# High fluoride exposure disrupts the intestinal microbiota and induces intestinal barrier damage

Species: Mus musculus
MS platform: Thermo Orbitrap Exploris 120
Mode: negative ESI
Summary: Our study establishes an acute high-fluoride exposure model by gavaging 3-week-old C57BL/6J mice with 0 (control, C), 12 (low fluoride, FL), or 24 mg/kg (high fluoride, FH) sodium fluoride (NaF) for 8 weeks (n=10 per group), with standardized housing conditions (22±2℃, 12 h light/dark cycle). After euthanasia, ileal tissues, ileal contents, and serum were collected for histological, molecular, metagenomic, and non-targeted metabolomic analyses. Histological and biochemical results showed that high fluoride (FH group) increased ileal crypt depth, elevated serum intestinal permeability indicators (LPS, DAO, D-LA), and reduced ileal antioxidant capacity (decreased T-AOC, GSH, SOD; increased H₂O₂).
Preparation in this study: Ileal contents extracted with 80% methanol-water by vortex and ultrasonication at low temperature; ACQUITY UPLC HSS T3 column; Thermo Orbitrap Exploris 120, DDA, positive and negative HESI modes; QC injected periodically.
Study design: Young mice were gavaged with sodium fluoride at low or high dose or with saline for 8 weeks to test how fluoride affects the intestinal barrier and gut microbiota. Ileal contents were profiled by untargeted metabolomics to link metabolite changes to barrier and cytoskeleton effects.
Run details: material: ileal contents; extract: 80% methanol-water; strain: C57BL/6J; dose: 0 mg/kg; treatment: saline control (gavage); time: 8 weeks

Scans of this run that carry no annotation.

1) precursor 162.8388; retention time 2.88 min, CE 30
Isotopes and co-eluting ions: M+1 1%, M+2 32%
m/z 162.8387 ... 10000, 119.0503 ... 63, 91.0551 ... 134, 79.9573 ... 109, 59.0137 ... 82.

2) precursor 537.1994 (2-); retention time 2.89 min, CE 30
m/z 968.6984 ... 1815, 416.8683 ... 1667, 225.0524 ... 2600, 165.7563 ... 1954, 159.1922 ... 1801, 127.0509 ... 10000.

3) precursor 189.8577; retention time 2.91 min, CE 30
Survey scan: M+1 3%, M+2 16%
m/z 189.8577 ... 1700, 161.8755 ... 4075, 146.9383 ... 506, 143.8648 ... 10000, 102.9486 ... 1401, 61.9883 ... 1176.

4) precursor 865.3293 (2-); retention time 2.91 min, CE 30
m/z 932.3875 ... 664, 911.3065 ... 701, 910.3080 ... 1567, 839.2554 ... 1516, 629.2836 ... 601, 582.2867 ... 1084, 540.2584 ... 671, 539.2646 ... 1669, 538.2621 ... 10000, 521.2336 ... 729, 467.1377 ... 894, 443.1299 ... 644, 383.1203 ... 856, 263.0082 ... 562, 262.4289 ... 712, 254.3416 ... 593, 174.9270 ... 584, 161.0458 ... 1194.

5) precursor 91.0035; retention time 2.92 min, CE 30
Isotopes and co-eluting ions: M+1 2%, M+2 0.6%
m/z 44.9981 ... 10000.

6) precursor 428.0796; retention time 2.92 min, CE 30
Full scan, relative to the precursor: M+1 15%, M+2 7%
m/z 428.0798 ... 3535, 398.1701 ... 1157, 384.1882 ... 1071, 348.1246 ... 4009, 330.1121 ... 10000, 313.0911 ... 1211, 252.1358 ... 3933, 235.1085 ... 1383, 227.1042 ... 948, 199.1089 ... 2512, 139.0876 ... 1461, 128.0345 ... 670, 112.9367 ... 1119, 104.8916 ... 789.

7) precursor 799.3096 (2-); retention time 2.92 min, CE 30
m/z 911.2936 ... 754, 910.3032 ... 2205, 850.2831 ... 784, 748.2535 ... 1013, 582.2883 ... 1445, 539.2664 ... 2455, 538.2629 ... 10000, 521.2318 ... 627, 421.1706 ... 597, 356.8854 ... 562, 319.0973 ... 574, 222.7174 ... 573, 179.0564 ... 583, 161.0455 ... 1617.

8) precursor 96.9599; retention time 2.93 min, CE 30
m/z 96.9599 ... 10000, 78.9590 ... 294.

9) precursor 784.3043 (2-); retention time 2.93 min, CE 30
m/z 748.2515 ... 912, 740.3348 ... 470, 688.2323 ... 695, 677.2167 ... 1080, 624.4398 ... 367, 582.2872 ... 974, 554.2908 ... 425, 545.1733 ... 934, 539.2651 ... 2198, 538.3631 ... 641, 538.2623 ... 10000, 538.1595 ... 752, 521.2304 ... 496, 323.0981 ... 1105, 292.0426 ... 391, 179.0563 ... 1218, 167.8802 ... 385.

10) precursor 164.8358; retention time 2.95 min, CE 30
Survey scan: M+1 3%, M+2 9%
m/z 164.8360 ... 10000, 147.0451 ... 940, 119.0508 ... 202, 80.0365 ... 157, 79.9571 ... 228.

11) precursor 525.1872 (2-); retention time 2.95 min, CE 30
m/z 932.3282 ... 2610, 830.2917 ... 1624, 788.2795 ... 3621, 703.2487 ... 1084, 702.2424 ... 5962, 640.2455 ... 1770, 601.1953 ... 3518, 600.2107 ... 1624, 469.1721 ... 1805, 468.1733 ... 10000, 444.6531 ... 3716, 414.1538 ... 2524, 413.6530 ... 5815, 408.1519 ... 1509, 378.5873 ... 1143, 233.0673 ... 1600, 210.8593 ... 1027, 166.0870 ... 1512, 161.0446 ... 1023, 145.0503 ... 4641, 127.0396 ... 6704, 125.0246 ... 3242.

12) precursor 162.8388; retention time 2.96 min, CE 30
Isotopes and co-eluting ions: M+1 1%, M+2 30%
m/z 162.8388 ... 10000, 134.0249 ... 61, 119.0501 ... 86, 91.0553 ... 121, 79.9572 ... 101, 59.0138 ... 86.

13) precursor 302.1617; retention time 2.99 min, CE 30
m/z 302.1638 ... 2688, 285.1350 ... 1499, 284.1236 ... 1284, 267.0981 ... 9741, 265.9337 ... 7847, 260.1405 ... 10000, 243.1156 ... 774, 223.1089 ... 1295, 210.0768 ... 1470, 206.9209 ... 1217, 126.1464 ... 655, 116.0710 ... 976, 107.1064 ... 635, 80.9652 ... 727, 53.0355 ... 703.

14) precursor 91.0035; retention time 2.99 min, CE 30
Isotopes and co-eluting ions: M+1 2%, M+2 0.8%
m/z 44.9981 ... 10000.

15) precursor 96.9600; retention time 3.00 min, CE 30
m/z 96.9599 ... 10000, 78.9589 ... 253.

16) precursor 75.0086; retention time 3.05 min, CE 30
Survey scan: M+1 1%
m/z 75.0086 ... 10000, 72.9930 ... 143.

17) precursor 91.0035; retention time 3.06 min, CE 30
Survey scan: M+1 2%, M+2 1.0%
m/z 44.9981 ... 10000.

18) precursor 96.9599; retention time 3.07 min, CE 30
m/z 96.9600 ... 10000, 78.9590 ... 236.

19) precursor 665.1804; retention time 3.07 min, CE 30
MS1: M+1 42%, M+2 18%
m/z 462.0935 ... 663, 461.0902 ... 10000, 348.0279 ... 343, 330.0175 ... 1508, 259.0170 ... 305, 203.0823 ... 448.

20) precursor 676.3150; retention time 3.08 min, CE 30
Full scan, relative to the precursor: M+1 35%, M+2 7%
m/z 676.3150 ... 4871, 659.2854 ... 513, 632.2884 ... 3660, 615.2599 ... 984, 557.2757 ... 419, 556.2726 ... 6284, 542.2549 ... 607, 539.2443 ... 728, 513.2482 ... 651, 512.2461 ... 10000, 495.2194 ... 2305, 456.2059 ... 902, 439.1819 ... 939, 429.2076 ... 828, 412.1819 ... 2163, 395.1563 ... 7251, 358.1427 ... 426, 315.1682 ... 980, 270.1197 ... 547, 170.0574 ... 518.

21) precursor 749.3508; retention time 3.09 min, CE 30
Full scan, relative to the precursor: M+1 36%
m/z 415.2596 ... 339, 342.1747 ... 465, 341.1724 ... 10000, 299.1554 ... 394, 225.8284 ... 346, 224.1150 ... 386, 212.1146 ... 1910, 203.0824 ... 3728, 146.8577 ... 374, 117.0482 ... 401.

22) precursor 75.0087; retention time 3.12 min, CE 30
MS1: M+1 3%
m/z 75.0086 ... 10000, 72.9930 ... 148.

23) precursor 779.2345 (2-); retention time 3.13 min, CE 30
m/z 1304.3868 ... 3457, 1303.4006 ... 9647, 1231.3749 ... 5055, 735.3565 ... 7762, 734.3473 ... 9673, 705.3435 ... 4412, 704.3388 ... 6683, 661.3169 ... 4769, 660.3132 ... 5298, 657.6997 ... 3757, 657.2003 ... 5231, 629.3239 ... 3487, 599.1837 ... 4517, 591.1736 ... 6327, 586.2822 ... 3457, 585.2811 ... 4179, 549.1652 ... 3999, 525.1515 ... 3678, 467.1418 ... 3715, 325.0928 ... 10000, 281.0871 ... 4723, 265.0733 ... 6516.

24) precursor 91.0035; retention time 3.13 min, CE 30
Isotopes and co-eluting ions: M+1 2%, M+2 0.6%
m/z 44.9981 ... 10000.

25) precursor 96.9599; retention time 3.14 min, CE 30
m/z 96.9599 ... 10000, 78.9589 ... 287.

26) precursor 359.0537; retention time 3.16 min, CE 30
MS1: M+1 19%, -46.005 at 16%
m/z 313.0486 ... 10000, 269.0545 ... 537, 183.9699 ... 378.

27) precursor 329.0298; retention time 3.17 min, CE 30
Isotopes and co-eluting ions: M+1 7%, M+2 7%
m/z 329.0298 ... 10000, 311.1969 ... 602, 299.1431 ... 291, 298.1388 ... 770, 284.1613 ... 229, 266.1506 ... 504, 254.1502 ... 272, 241.1168 ... 273, 235.0391 ... 728, 223.1087 ... 696, 124.0071 ... 6772, 104.0352 ... 276, 80.9651 ... 246, 79.9572 ... 350, 74.0247 ... 272.

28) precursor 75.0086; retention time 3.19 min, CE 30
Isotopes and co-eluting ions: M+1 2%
m/z 75.0086 ... 10000, 72.9930 ... 133.

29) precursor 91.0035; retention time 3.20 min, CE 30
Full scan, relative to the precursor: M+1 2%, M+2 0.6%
m/z 44.9981 ... 10000.

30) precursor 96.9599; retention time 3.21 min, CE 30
m/z 96.9599 ... 10000, 78.9589 ... 291.
